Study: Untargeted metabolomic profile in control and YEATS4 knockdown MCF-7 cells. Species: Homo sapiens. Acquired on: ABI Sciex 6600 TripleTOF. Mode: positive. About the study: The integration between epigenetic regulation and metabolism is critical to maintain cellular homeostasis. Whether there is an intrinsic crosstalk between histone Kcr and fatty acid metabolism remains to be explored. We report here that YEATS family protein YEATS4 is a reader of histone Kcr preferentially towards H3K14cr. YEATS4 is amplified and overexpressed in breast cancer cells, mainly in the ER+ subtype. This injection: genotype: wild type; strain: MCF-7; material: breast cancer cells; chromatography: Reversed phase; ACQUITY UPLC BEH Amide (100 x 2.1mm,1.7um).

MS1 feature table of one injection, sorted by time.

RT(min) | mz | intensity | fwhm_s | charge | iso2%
0.35 | 250.997 | 6.7e4 | 2 | - | -
0.35 | 473.976 | 4.1e4 | 2 | 1 | -
0.35 | 265.012 | 3.0e4 | 2 | - | -
0.35 | 696.956 | 1.8e4 | 2 | - | -
0.40 | 383.381 | 1.7e4 | 2 | 1 | -
0.41 | 431.153 | 2.6e4 | 2 | - | -
0.42 | 505.397 | 1.9e4 | 2 | - | -
0.42 | 251.021 | 1.7e4 | 5 | - | -
0.44 | 383.147 | 1.9e4 | 3 | 1 | -
0.44 | 504.391 | 1.7e4 | 4 | - | -
0.46 | 136.079 | 3.8e4 | 7 | 1 | -
0.46 | 307.199 | 1.8e4 | 2 | - | -
0.47 | 1194.991 | 1.6e4 | 2 | 1 | -
0.48 | 663.548 | 2.0e5 | 3 | 1 | 8
0.48 | 680.576 | 2.3e4 | 3 | 1 | -
0.53 | 751.546 | 9.4e5 | 2 | 1 | -
0.53 | 769.575 | 5.5e5 | 2 | 1 | -
0.53 | 398.257 | 1.8e5 | 3 | 1 | -
0.53 | 773.529 | 1.5e5 | 2 | 1 | 11
0.53 | 338.354 | 9.8e4 | 2 | 1 | -
0.53 | 448.309 | 4.2e4 | 3 | - | -
0.53 | 431.281 | 3.2e4 | 4 | - | -
0.53 | 465.322 | 1.4e4 | 2 | - | -
0.55 | 393.303 | 2.0e7 | 3 | 1 | 2
0.55 | 376.276 | 1.8e7 | 3 | 1 | 3
0.55 | 282.290 | 9.5e4 | 2 | 1 | -
0.55 | 414.232 | 4.1e4 | 3 | - | -
0.55 | 375.124 | 3.0e4 | 3 | - | -
0.55 | 392.098 | 3.0e4 | 3 | - | -
0.55 | 375.266 | 2.5e4 | 3 | - | -
0.55 | 485.311 | 2.5e4 | 3 | - | -
0.55 | 310.321 | 1.5e4 | 2 | - | -
0.56 | 256.273 | 3.6e4 | 3 | - | -
0.56 | 280.274 | 2.7e4 | 3 | - | -
0.56 | 602.203 | 2.6e4 | 2 | - | -
0.56 | 421.334 | 2.4e4 | 4 | 1 | -
0.56 | 401.358 | 2.3e4 | 3 | 1 | -
0.57 | 477.364 | 7.2e4 | 3 | 1 | 7
0.57 | 458.365 | 4.5e4 | 2 | - | -
0.58 | 355.076 | 7.2e4 | 2 | - | -
0.58 | 502.393 | 6.1e4 | 2 | 1 | -
0.58 | 326.319 | 4.1e4 | 2 | - | -
0.58 | 336.338 | 3.3e4 | 2 | 1 | -
0.58 | 286.284 | 2.7e4 | 3 | - | -
0.59 | 415.228 | 8.5e5 | 3 | 1 | 3
0.59 | 432.255 | 1.3e5 | 3 | - | -
0.59 | 272.268 | 7.0e4 | 3 | 1 | -
0.59 | 228.205 | 5.9e4 | 4 | - | -
0.59 | 119.088 | 3.3e4 | 3 | - | -
0.59 | 550.289 | 1.4e4 | 2 | - | -
0.60 | 388.201 | 1.6e5 | 3 | 1 | -
0.60 | 404.223 | 1.0e5 | 3 | - | -
0.60 | 884.582 | 9.6e4 | 3 | 1 | 26
0.60 | 868.558 | 5.1e4 | 3 | 1 | -
0.60 | 889.536 | 4.6e4 | 3 | 1 | 20
0.60 | 105.073 | 3.8e4 | 3 | - | -
0.60 | 207.166 | 3.6e4 | 3 | - | -
0.60 | 120.084 | 3.0e4 | 4 | - | -
0.61 | 385.290 | 1.1e6 | 4 | 1 | -
0.61 | 546.421 | 7.9e4 | 2 | - | -
0.61 | 171.155 | 3.1e4 | 3 | - | -
0.61 | 146.123 | 3.0e4 | 2 | - | -
0.61 | 111.095 | 1.5e4 | 3 | - | -
0.62 | 363.302 | 3.4e4 | 4 | 1 | -
0.62 | 867.550 | 3.3e4 | 5 | - | -
0.62 | 164.080 | 3.2e4 | 2 | - | -
0.62 | 238.188 | 1.7e4 | 3 | - | -
0.62 | 389.320 | 1.7e4 | 4 | 1 | -
0.63 | 387.304 | 7.7e4 | 3 | 1 | -
0.63 | 821.567 | 6.2e4 | 3 | 1 | 15
0.63 | 838.595 | 5.0e4 | 3 | 1 | 16
0.63 | 849.543 | 4.6e4 | 5 | 1 | 25
0.63 | 843.551 | 2.4e4 | 3 | - | -
0.64 | 339.303 | 6.0e5 | 4 | 1 | 2
0.64 | 316.333 | 1.9e5 | 4 | - | -
0.64 | 590.451 | 8.0e4 | 3 | 1 | -
0.64 | 803.556 | 2.8e4 | 4 | 1 | -
0.64 | 325.286 | 2.3e4 | 3 | 1 | -
0.64 | 793.533 | 2.0e4 | 3 | 1 | -
0.64 | 810.563 | 1.8e4 | 3 | 1 | -
0.64 | 359.271 | 1.6e4 | 4 | 1 | -
0.65 | 311.270 | 2.4e5 | 3 | 1 | -
0.65 | 337.287 | 7.9e4 | 3 | 1 | -
0.65 | 313.285 | 3.8e4 | 3 | - | -
0.65 | 285.254 | 1.8e4 | 3 | - | -
0.65 | 335.271 | 1.4e4 | 3 | - | -
0.66 | 317.337 | 1.1e5 | 3 | 1 | -
0.66 | 634.478 | 6.1e4 | 3 | 1 | -
0.66 | 80.051 | 4.7e4 | 3 | - | -
0.68 | 330.314 | 3.4e4 | 2 | - | -
0.68 | 175.092 | 2.0e4 | 3 | 1 | -
0.68 | 74.061 | 1.7e4 | 3 | - | -
0.69 | 288.302 | 3.6e6 | 3 | 1 | 1
0.69 | 216.203 | 4.3e4 | 2 | - | -
0.70 | 678.506 | 3.5e4 | 2 | 1 | -
0.70 | 332.328 | 1.9e4 | 3 | - | -
0.70 | 130.068 | 1.6e4 | 6 | 1 | -
0.71 | 136.066 | 4.4e4 | 9 | 1 | -
0.71 | 149.028 | 3.1e4 | 13 | - | -
0.71 | 433.349 | 3.0e4 | 5 | - | -
0.72 | 312.266 | 3.8e4 | 3 | - | -
0.72 | 722.533 | 3.0e4 | 3 | - | -
0.72 | 649.545 | 1.9e4 | 3 | 1 | -
0.73 | 355.079 | 2.2e5 | 3 | - | -
0.73 | 603.561 | 1.1e5 | 2 | 1 | 9
0.73 | 196.104 | 3.0e4 | 4 | - | -
0.73 | 625.544 | 2.3e4 | 3 | 1 | 25
0.73 | 599.527 | 2.0e4 | 3 | 1 | -
0.73 | 623.529 | 1.8e4 | 3 | 1 | -
0.73 | 601.543 | 1.6e4 | 2 | 1 | -
0.75 | 577.543 | 2.7e5 | 3 | 1 | 7
0.75 | 575.528 | 1.6e5 | 3 | 1 | -
0.75 | 549.509 | 1.0e5 | 3 | 1 | 13
0.75 | 547.495 | 5.4e4 | 3 | 1 | -
0.75 | 521.476 | 2.9e4 | 2 | 1 | -
0.75 | 372.307 | 2.1e4 | 2 | - | -
0.76 | 114.095 | 4.9e4 | 2 | - | -
0.76 | 344.275 | 3.3e4 | 2 | - | -
0.76 | 108.058 | 1.5e4 | 3 | - | -
0.78 | 288.302 | 5.2e5 | 4 | 1 | -
0.78 | 304.297 | 3.2e4 | 3 | 1 | -
0.78 | 854.606 | 2.6e4 | 4 | 1 | -
0.80 | 274.286 | 2.4e7 | 2 | 1 | 1
0.80 | 808.620 | 5.4e5 | 2 | 1 | 17
0.80 | 806.603 | 3.7e5 | 2 | 1 | -
0.80 | 834.635 | 1.7e5 | 2 | 1 | -
0.80 | 804.588 | 1.2e5 | 2 | 1 | -
0.80 | 836.648 | 6.9e4 | 3 | 1 | 15
0.80 | 766.572 | 5.7e4 | 4 | 1 | -
0.80 | 862.666 | 5.5e4 | 2 | 1 | 27
0.80 | 764.555 | 3.9e4 | 3 | 1 | -
0.80 | 273.451 | 3.7e4 | 2 | - | -
0.80 | 256.271 | 3.4e4 | 3 | - | -
0.80 | 860.653 | 3.0e4 | 2 | 1 | -
0.80 | 792.587 | 2.7e4 | 3 | 1 | -
0.80 | 831.606 | 1.7e4 | 2 | - | -
0.80 | 820.619 | 1.5e4 | 3 | 1 | -
0.80 | 856.620 | 1.4e4 | 3 | - | -
0.80 | 822.637 | 1.4e4 | 3 | 1 | 38
0.81 | 780.587 | 4.1e5 | 3 | 1 | -
0.81 | 782.602 | 4.1e5 | 3 | 1 | -
0.81 | 786.634 | 3.2e5 | 3 | 1 | 12
0.81 | 318.312 | 2.6e5 | 3 | 1 | -
0.81 | 784.616 | 2.3e5 | 3 | 1 | -
0.81 | 778.569 | 9.6e4 | 3 | 1 | -
0.81 | 738.536 | 3.6e4 | 3 | 1 | -
0.81 | 768.583 | 2.7e4 | 3 | 1 | -
0.81 | 794.601 | 2.7e4 | 4 | 1 | -
0.81 | 736.521 | 2.0e4 | 3 | 1 | -
0.81 | 740.550 | 2.0e4 | 3 | 1 | -
0.81 | 796.614 | 1.9e4 | 3 | 1 | -
0.81 | 770.602 | 1.7e4 | 4 | 1 | -
0.81 | 362.340 | 1.7e4 | 3 | 1 | -
0.81 | 260.269 | 1.5e4 | 2 | 1 | -
0.82 | 754.569 | 9.5e4 | 5 | 1 | -
0.82 | 772.617 | 5.9e4 | 4 | 1 | -
0.82 | 752.553 | 3.7e4 | 4 | 1 | -
0.83 | 758.603 | 1.4e6 | 4 | 1 | 25
0.83 | 756.585 | 1.5e5 | 4 | 1 | -
0.83 | 746.600 | 8.3e4 | 6 | 1 | -
0.83 | 246.252 | 4.6e4 | 3 | 1 | -
0.84 | 744.584 | 6.3e4 | 6 | 1 | -
0.88 | 123.059 | 2.0e6 | 5 | 1 | -
0.88 | 80.052 | 6.4e4 | 5 | 1 | -
0.88 | 78.035 | 1.5e4 | 4 | - | -
1.09 | 288.300 | 1.9e4 | 7 | 1 | -
1.12 | 274.286 | 1.1e6 | 5 | 1 | 1
1.15 | 318.312 | 1.5e4 | 5 | 1 | 3
1.20 | 130.090 | 2.5e4 | 8 | 1 | -
1.40 | 833.625 | 2.7e4 | 19 | - | -
1.44 | 298.109 | 2.2e5 | 8 | 1 | 4
1.44 | 832.622 | 5.5e4 | 20 | - | -
1.44 | 136.066 | 4.0e4 | 26 | - | -
1.45 | 862.668 | 2.2e4 | 17 | 1 | 21
1.50 | 808.621 | 2.1e5 | 16 | 1 | 18
1.52 | 806.605 | 1.6e5 | 15 | 1 | -
1.53 | 836.650 | 2.4e4 | 22 | - | -
1.53 | 250.102 | 1.5e4 | 16 | 1 | -
1.53 | 804.588 | 4.8e4 | 15 | 1 | -
1.55 | 834.636 | 5.8e4 | 20 | 1 | -
1.59 | 766.570 | 3.4e4 | 18 | 1 | -
1.60 | 780.589 | 2.7e5 | 13 | 1 | -
1.60 | 782.604 | 2.6e5 | 14 | 1 | -
1.61 | 764.554 | 2.5e4 | 16 | 1 | -
1.63 | 778.571 | 6.7e4 | 13 | 1 | -
1.63 | 768.584 | 1.8e4 | 16 | 1 | -
1.65 | 786.635 | 2.3e5 | 12 | 1 | 11
1.66 | 784.619 | 1.8e5 | 14 | 1 | -
1.67 | 772.617 | 4.6e4 | 12 | 1 | 28
1.68 | 754.570 | 8.8e4 | 14 | 1 | -
1.68 | 738.537 | 2.6e4 | 16 | - | -
1.70 | 150.059 | 2.3e4 | 26 | 1 | -
1.72 | 752.553 | 3.5e4 | 16 | 1 | -
1.73 | 758.604 | 1.6e6 | 11 | 1 | 29
1.74 | 756.586 | 1.8e5 | 12 | 1 | -
1.76 | 746.600 | 1.2e5 | 13 | 1 | 11
1.76 | 744.585 | 1.2e5 | 10 | 1 | -
1.80 | 732.586 | 2.8e6 | 9 | 1 | 8
1.80 | 730.571 | 1.9e6 | 9 | 1 | -
1.82 | 718.569 | 2.9e5 | 8 | 1 | 18
1.82 | 716.552 | 3.6e4 | 12 | 1 | -
1.84 | 728.551 | 2.3e4 | 16 | - | -
1.85 | 688.519 | 2.4e4 | 11 | 1 | -
1.86 | 704.554 | 2.3e6 | 8 | 1 | 18
1.86 | 702.536 | 5.7e4 | 9 | 1 | -
1.87 | 726.534 | 3.6e4 | 9 | 1 | -
1.89 | 692.552 | 8.4e4 | 9 | 1 | 11
1.90 | 690.534 | 2.5e4 | 9 | - | -
1.91 | 700.518 | 1.5e4 | 8 | 1 | -
1.91 | 304.311 | 1.5e4 | 3 | 1 | -
1.93 | 678.537 | 6.3e5 | 6 | 1 | 7
1.93 | 676.520 | 7.0e4 | 7 | 1 | -
2.02 | 226.189 | 8.3e4 | 9 | 1 | -
2.02 | 244.200 | 1.9e4 | 11 | 1 | -
2.03 | 884.655 | 1.8e4 | 3 | 1 | 30
2.06 | 832.623 | 1.2e5 | 3 | 1 | -
2.07 | 862.670 | 4.3e4 | 3 | 1 | 19
2.07 | 830.603 | 1.8e4 | 3 | 1 | -
2.08 | 808.623 | 3.3e5 | 3 | 1 | 16
2.08 | 806.606 | 2.8e5 | 3 | 1 | -
2.08 | 804.588 | 7.9e4 | 3 | 1 | -
2.09 | 782.605 | 4.0e5 | 3 | 1 | -
2.09 | 834.637 | 9.1e4 | 4 | 1 | -
2.09 | 836.649 | 3.7e4 | 5 | 1 | 12
2.09 | 167.098 | 2.7e4 | 6 | - | -
2.09 | 794.603 | 1.6e4 | 4 | 1 | -
2.10 | 780.589 | 4.1e5 | 3 | 1 | -
2.10 | 778.572 | 1.0e5 | 3 | 1 | -
2.11 | 786.636 | 3.9e5 | 3 | 1 | 10
2.11 | 768.583 | 2.3e4 | 5 | 1 | -
2.11 | 790.572 | 2.0e4 | 4 | 1 | -
2.12 | 784.619 | 2.6e5 | 3 | 1 | -
2.12 | 754.569 | 1.2e5 | 6 | 1 | -
2.12 | 772.619 | 6.9e4 | 3 | 1 | 26
2.12 | 766.571 | 5.6e4 | 4 | 1 | -
2.13 | 758.604 | 2.1e6 | 3 | 1 | 28
2.13 | 764.555 | 3.7e4 | 4 | 1 | -
2.13 | 753.556 | 1.8e4 | 6 | - | -
2.13 | 770.601 | 1.5e4 | 3 | 1 | -
2.14 | 756.587 | 2.2e5 | 3 | 1 | -
2.14 | 746.602 | 1.5e5 | 4 | 1 | 11
2.16 | 744.586 | 1.4e5 | 3 | 1 | -
2.16 | 738.537 | 3.4e4 | 3 | 1 | -
2.16 | 740.552 | 1.8e4 | 5 | 1 | -
2.17 | 732.585 | 3.0e6 | 3 | 1 | 8
2.17 | 730.571 | 1.8e6 | 3 | 1 | -
2.17 | 752.553 | 4.1e4 | 6 | - | -
2.18 | 718.569 | 2.7e5 | 3 | 1 | 18
2.18 | 230.256 | 1.1e5 | 6 | 1 | 2
2.20 | 704.553 | 2.2e6 | 3 | 1 | 20
2.20 | 726.536 | 6.0e4 | 3 | 1 | -
2.20 | 702.535 | 5.1e4 | 4 | 1 | -
2.20 | 716.552 | 4.2e4 | 4 | 1 | -
2.21 | 692.551 | 7.3e4 | 4 | 1 | 10
2.22 | 690.535 | 2.4e4 | 4 | 1 | -
2.23 | 678.538 | 6.0e5 | 3 | 1 | 7
2.23 | 676.520 | 6.0e4 | 3 | 1 | -
2.23 | 688.520 | 4.2e4 | 3 | 1 | -
2.23 | 700.519 | 2.6e4 | 3 | 1 | -
2.27 | 252.119 | 8.1e4 | 5 | 1 | -
2.27 | 339.303 | 1.9e4 | 4 | 1 | -
2.31 | 230.257 | 1.3e5 | 3 | 1 | -
2.35 | 331.219 | 1.8e5 | 5 | 1 | 3
2.36 | 353.201 | 1.4e4 | 5 | 1 | 5
2.37 | 428.390 | 3.0e4 | 5 | 1 | 4
2.39 | 426.376 | 1.5e5 | 5 | 1 | -
2.44 | 400.360 | 1.9e5 | 4 | 1 | 3
2.46 | 398.342 | 7.2e4 | 5 | 1 | -
2.51 | 136.067 | 2.9e6 | 6 | 1 | -
2.52 | 119.038 | 9.7e4 | 6 | 1 | -
2.53 | 428.389 | 2.3e4 | 3 | 1 | -
2.54 | 426.374 | 9.1e4 | 3 | 1 | -
2.54 | 372.325 | 6.1e4 | 4 | 1 | 5
2.54 | 725.583 | 2.8e4 | 3 | 1 | -
2.54 | 436.371 | 2.0e4 | 6 | - | -
2.54 | 723.570 | 2.0e4 | 3 | 1 | -
2.55 | 434.357 | 8.9e4 | 4 | 1 | -
2.56 | 331.218 | 2.4e5 | 3 | 1 | 3
2.56 | 508.394 | 2.7e4 | 4 | 1 | -
2.57 | 113.038 | 1.6e5 | 5 | 1 | 1
2.57 | 703.605 | 1.2e5 | 4 | 1 | 12
2.57 | 701.589 | 1.0e5 | 3 | 1 | -
2.57 | 245.085 | 2.1e4 | 4 | 1 | -
2.58 | 400.359 | 1.4e5 | 3 | 1 | 4
2.58 | 675.573 | 6.5e4 | 3 | 1 | 10
2.59 | 408.340 | 6.3e4 | 4 | 1 | 3
2.59 | 398.342 | 5.5e4 | 3 | 1 | -
2.60 | 480.364 | 3.6e4 | 4 | 1 | 4
2.63 | 137.051 | 2.6e6 | 3 | 1 | -
2.63 | 110.038 | 2.7e4 | 5 | - | -
2.63 | 436.371 | 1.8e4 | 4 | 1 | 5
2.63 | 273.094 | 1.4e4 | 3 | - | -
2.64 | 372.326 | 5.7e4 | 3 | 1 | 4
2.64 | 295.078 | 1.8e4 | 5 | - | -
2.64 | 250.114 | 1.6e4 | 4 | 1 | -
2.66 | 114.069 | 4.7e5 | 4 | 1 | -
2.66 | 159.032 | 9.8e4 | 4 | 1 | -
2.68 | 404.159 | 1.1e5 | 5 | 1 | 4
2.68 | 701.586 | 2.0e4 | 3 | 1 | -
2.69 | 268.116 | 9.8e6 | 6 | 1 | 1
2.69 | 408.340 | 3.4e4 | 3 | 1 | 4
2.69 | 267.299 | 2.0e4 | 6 | - | -
2.70 | 543.207 | 1.9e4 | 4 | 1 | 10
2.70 | 480.364 | 1.9e4 | 4 | - | -
2.73 | 550.410 | 3.4e4 | 4 | 1 | 17
2.73 | 294.111 | 1.5e4 | 5 | - | -
2.74 | 372.093 | 4.0e4 | 5 | 1 | -
2.74 | 466.347 | 2.2e4 | 3 | 1 | -
2.75 | 494.343 | 9.2e4 | 3 | 1 | -
2.75 | 544.363 | 1.6e4 | 5 | 1 | -
2.76 | 524.392 | 1.7e5 | 3 | 1 | 5
2.78 | 522.378 | 5.9e5 | 4 | 1 | -
2.78 | 480.327 | 2.2e4 | 4 | 1 | -
2.79 | 520.360 | 1.8e4 | 5 | 1 | -
2.80 | 510.376 | 3.4e4 | 4 | 1 | 6
2.80 | 468.327 | 2.9e4 | 3 | - | -
2.80 | 144.085 | 2.0e4 | 3 | - | -
2.81 | 158.123 | 2.1e4 | 3 | 1 | -
2.81 | 508.360 | 1.8e4 | 4 | 1 | -
2.82 | 146.122 | 4.3e4 | 3 | - | -
2.82 | 550.409 | 3.2e4 | 3 | 1 | -
2.83 | 496.362 | 1.4e6 | 3 | 1 | 3
2.85 | 494.346 | 2.5e5 | 5 | 1 | -
2.85 | 524.393 | 1.5e5 | 3 | 1 | -
2.87 | 522.378 | 4.6e5 | 3 | 1 | -
2.87 | 376.205 | 1.4e4 | 3 | 1 | -
2.88 | 482.344 | 6.5e4 | 8 | 1 | 4
2.91 | 496.361 | 1.2e6 | 3 | 1 | 3
2.95 | 110.069 | 3.4e5 | 3 | - | -
2.95 | 185.104 | 1.2e5 | 3 | 1 | -
2.95 | 82.072 | 2.7e4 | 3 | - | -
2.96 | 126.025 | 1.5e4 | 3 | - | -
2.97 | 468.329 | 3.7e5 | 3 | 1 | 3
2.97 | 268.116 | 2.7e5 | 6 | 1 | -
2.97 | 480.330 | 1.7e5 | 3 | 1 | -
2.97 | 354.159 | 3.6e4 | 4 | 1 | 2
2.99 | 136.066 | 4.8e4 | 25 | - | -
3.01 | 454.313 | 1.0e5 | 3 | 1 | 3
3.03 | 452.297 | 3.8e4 | 4 | 1 | -
3.05 | 288.228 | 2.0e4 | 4 | 1 | 2
3.05 | 284.110 | 1.4e4 | 12 | 1 | -
3.33 | 166.091 | 2.0e4 | 3 | - | -
3.33 | 295.140 | 2.0e4 | 3 | 1 | -
3.39 | 260.196 | 3.7e5 | 3 | 1 | 1
3.40 | 137.051 | 3.9e5 | 5 | 1 | -
3.40 | 291.081 | 1.5e5 | 5 | 1 | 1
3.40 | 307.057 | 9.2e4 | 5 | 1 | 6
3.40 | 269.100 | 7.7e4 | 5 | 1 | 1
3.40 | 559.174 | 7.3e4 | 3 | 1 | 5
3.41 | 327.154 | 1.9e4 | 5 | - | -
3.42 | 124.043 | 8.3e4 | 3 | 1 | -
3.51 | 152.062 | 2.9e5 | 4 | 1 | -
3.51 | 174.044 | 6.5e4 | 4 | 1 | -
3.51 | 190.019 | 1.4e4 | 4 | 1 | 7
3.52 | 325.101 | 1.4e4 | 4 | 1 | -
3.53 | 207.120 | 3.3e4 | 4 | 1 | -
3.55 | 256.975 | 3.3e4 | 25 | - | -
3.59 | 283.126 | 2.8e4 | 9 | - | -
3.60 | 272.196 | 1.4e4 | 4 | 1 | -
3.61 | 271.086 | 4.5e4 | 4 | 1 | -
3.61 | 265.115 | 3.8e4 | 7 | - | -
3.63 | 128.990 | 1.7e4 | 10 | 1 | -
3.63 | 170.018 | 1.6e4 | 9 | - | -
3.67 | 200.056 | 4.3e5 | 3 | 1 | 29
3.67 | 154.047 | 3.8e5 | 3 | 1 | 29
3.67 | 118.069 | 2.3e4 | 3 | - | -
3.68 | 304.224 | 1.7e4 | 3 | 1 | -
3.72 | 246.181 | 2.5e6 | 3 | 1 | 1
3.72 | 187.103 | 3.6e4 | 3 | 1 | -
3.72 | 266.149 | 3.3e4 | 3 | 1 | -
3.75 | 282.058 | 1.5e4 | 4 | - | -
3.76 | 487.199 | 2.6e5 | 3 | 1 | 3
3.76 | 112.054 | 1.2e5 | 4 | 1 | -
3.76 | 244.102 | 9.8e4 | 3 | 1 | -
3.76 | 266.086 | 3.5e4 | 3 | - | -
3.76 | 509.179 | 1.9e4 | 3 | - | -
3.79 | 173.135 | 4.7e4 | 4 | 1 | -
3.86 | 244.163 | 3.3e4 | 3 | - | -
3.93 | 120.085 | 2.2e6 | 4 | 1 | -
3.93 | 166.092 | 8.8e5 | 4 | 1 | 1
3.93 | 103.057 | 1.7e5 | 4 | 1 | -
3.93 | 369.127 | 1.1e5 | 4 | 1 | -
3.93 | 204.040 | 2.9e4 | 6 | - | -
3.93 | 131.053 | 2.5e4 | 4 | - | -
3.93 | 77.040 | 1.4e4 | 4 | - | -
3.94 | 188.078 | 6.0e5 | 3 | 1 | 1
3.94 | 205.104 | 1.7e5 | 3 | 1 | 1
3.94 | 146.064 | 4.8e4 | 3 | 1 | -
3.94 | 264.064 | 3.9e4 | 5 | 1 | -
3.94 | 408.139 | 3.6e4 | 3 | 1 | 5
3.94 | 149.065 | 3.1e4 | 3 | 1 | -
3.94 | 159.096 | 2.6e4 | 3 | 1 | -
3.94 | 118.068 | 2.2e4 | 3 | - | -
3.94 | 144.085 | 1.7e4 | 3 | - | -
3.96 | 232.165 | 5.9e6 | 4 | 1 | 1
3.96 | 463.320 | 9.4e4 | 2 | 1 | -
3.96 | 254.144 | 1.4e4 | 4 | 1 | -
3.97 | 173.086 | 8.6e4 | 4 | 1 | -
4.00 | 256.974 | 2.3e4 | 5 | 1 | -
4.05 | 335.140 | 1.7e4 | 7 | 1 | -
